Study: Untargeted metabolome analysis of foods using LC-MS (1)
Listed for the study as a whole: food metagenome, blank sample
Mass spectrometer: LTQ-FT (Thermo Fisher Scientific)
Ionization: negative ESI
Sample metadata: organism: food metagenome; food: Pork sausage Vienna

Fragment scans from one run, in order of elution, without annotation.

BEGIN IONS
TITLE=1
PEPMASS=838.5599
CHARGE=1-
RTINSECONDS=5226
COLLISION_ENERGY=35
295.2903 41
303.3276 8
528.3583 100
779.5833 6
END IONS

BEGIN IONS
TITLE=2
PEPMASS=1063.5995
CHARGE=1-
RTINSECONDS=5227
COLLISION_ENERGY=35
305.8074 6
433.3934 52
435.4464 10
520.2155 100
790.8314 32
929.2667 28
977.5973 6
END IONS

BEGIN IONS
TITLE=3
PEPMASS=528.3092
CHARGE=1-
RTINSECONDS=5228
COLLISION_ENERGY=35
259.2852 3
287.3414 3
303.3314 22
331.3416 100
END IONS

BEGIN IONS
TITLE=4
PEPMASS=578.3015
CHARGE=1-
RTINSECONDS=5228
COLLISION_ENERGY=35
528.4357 100
542.3754 3
END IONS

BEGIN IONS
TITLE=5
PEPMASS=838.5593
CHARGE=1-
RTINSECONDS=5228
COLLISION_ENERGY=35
295.2895 50
303.1960 16
528.3167 100
778.6111 4
779.5955 2
END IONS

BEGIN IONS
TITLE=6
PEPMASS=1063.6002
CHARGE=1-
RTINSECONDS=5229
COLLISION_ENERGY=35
504.2878 33
520.3224 100
766.8951 10
944.2736 4
976.4160 15
END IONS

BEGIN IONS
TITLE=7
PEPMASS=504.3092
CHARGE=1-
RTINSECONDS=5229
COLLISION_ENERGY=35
279.2977 100
305.2535 2
306.2950 7
468.1928 9
END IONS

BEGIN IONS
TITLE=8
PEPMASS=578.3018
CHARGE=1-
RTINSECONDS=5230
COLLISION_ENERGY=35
528.3191 100
542.2147 4
END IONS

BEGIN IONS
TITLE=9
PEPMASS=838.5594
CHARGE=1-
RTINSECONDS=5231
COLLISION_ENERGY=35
295.3557 45
303.3698 21
528.3561 100
750.6525 3
779.3636 4
END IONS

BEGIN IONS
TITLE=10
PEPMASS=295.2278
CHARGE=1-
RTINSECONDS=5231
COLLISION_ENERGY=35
113.0798 7
125.0563 2
169.0699 3
171.0981 8
172.0883 2
179.0987 46
180.1320 11
181.1571 9
195.0801 54
196.1428 12
251.3110 14
252.2910 4
277.2510 100
278.2337 49
END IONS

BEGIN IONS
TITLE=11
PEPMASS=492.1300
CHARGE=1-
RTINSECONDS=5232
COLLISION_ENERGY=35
454.2249 42
455.4470 15
456.2890 100
END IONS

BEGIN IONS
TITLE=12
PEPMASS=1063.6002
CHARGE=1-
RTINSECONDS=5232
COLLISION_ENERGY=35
433.2322 64
434.0286 11
504.4238 35
520.1072 100
548.3652 15
616.2485 14
642.7180 9
761.7367 25
962.3781 14
END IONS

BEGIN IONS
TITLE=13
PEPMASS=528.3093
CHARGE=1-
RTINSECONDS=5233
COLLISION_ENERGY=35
259.2870 4
277.1980 3
287.2993 5
303.2981 36
304.2666 8
331.3056 100
332.3361 23
END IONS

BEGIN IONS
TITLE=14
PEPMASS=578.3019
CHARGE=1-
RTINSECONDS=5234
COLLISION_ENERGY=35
528.3425 100
542.2543 4
END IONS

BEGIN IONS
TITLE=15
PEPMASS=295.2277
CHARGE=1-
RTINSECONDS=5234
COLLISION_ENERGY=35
113.0215 7
169.0817 3
171.1455 15
172.1695 4
179.1226 39
180.1228 7
181.0661 8
195.1238 50
196.1394 12
197.2368 2
233.1639 2
251.2043 16
252.2872 3
277.2838 100
278.2668 39
END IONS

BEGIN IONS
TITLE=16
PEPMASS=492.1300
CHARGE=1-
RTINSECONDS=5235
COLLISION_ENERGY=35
454.2441 49
455.4301 35
456.2659 100
457.3350 2
END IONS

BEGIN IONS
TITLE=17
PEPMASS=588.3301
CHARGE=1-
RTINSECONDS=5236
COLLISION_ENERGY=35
528.3536 100
END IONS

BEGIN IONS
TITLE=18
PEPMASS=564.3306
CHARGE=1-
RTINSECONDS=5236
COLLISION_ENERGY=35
279.2020 2
504.3265 100
END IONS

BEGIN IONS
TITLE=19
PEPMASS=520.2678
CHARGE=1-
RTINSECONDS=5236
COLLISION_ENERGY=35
153.0043 3
433.3053 100
434.3480 37
END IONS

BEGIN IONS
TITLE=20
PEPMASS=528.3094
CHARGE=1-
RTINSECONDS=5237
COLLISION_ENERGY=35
259.2523 5
277.2888 5
287.2955 3
303.3229 62
304.3660 18
331.3102 100
332.3993 51
END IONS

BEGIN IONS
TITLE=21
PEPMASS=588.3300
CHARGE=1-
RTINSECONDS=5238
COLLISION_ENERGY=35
528.3511 100
END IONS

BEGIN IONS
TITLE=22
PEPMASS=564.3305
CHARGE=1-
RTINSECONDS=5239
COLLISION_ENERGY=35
279.3160 3
504.3365 100
END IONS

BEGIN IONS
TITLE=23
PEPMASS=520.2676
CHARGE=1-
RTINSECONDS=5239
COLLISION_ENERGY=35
152.9493 4
415.3196 3
433.2744 100
434.2756 30
END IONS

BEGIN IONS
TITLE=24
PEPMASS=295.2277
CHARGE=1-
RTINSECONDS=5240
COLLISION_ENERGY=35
113.1133 7
125.0686 2
169.1160 3
171.1042 34
172.0862 9
179.0849 29
180.1468 6
181.1387 8
195.1205 47
196.1794 10
251.2572 15
252.2521 6
277.2473 100
278.3020 57
END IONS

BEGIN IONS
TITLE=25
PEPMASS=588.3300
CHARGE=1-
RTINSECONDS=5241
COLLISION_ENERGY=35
528.3387 100
END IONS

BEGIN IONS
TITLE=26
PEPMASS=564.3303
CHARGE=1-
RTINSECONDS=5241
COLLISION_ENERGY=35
504.3286 100
END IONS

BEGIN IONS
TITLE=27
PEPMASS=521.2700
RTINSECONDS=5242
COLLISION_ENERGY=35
152.9619 4
433.3058 100
434.2801 33
END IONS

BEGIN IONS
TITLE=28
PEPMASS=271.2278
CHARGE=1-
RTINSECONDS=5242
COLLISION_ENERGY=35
124.9167 2
127.1335 15
141.1080 6
226.9553 2
253.1657 100
END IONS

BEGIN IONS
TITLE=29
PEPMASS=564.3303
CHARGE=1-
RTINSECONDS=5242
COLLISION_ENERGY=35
504.2838 100
505.3261 57
END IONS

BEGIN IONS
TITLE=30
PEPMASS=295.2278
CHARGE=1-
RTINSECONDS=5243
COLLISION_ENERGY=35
113.0078 2
171.1110 41
179.1481 10
181.0923 3
195.1589 25
251.2239 6
277.2531 100
END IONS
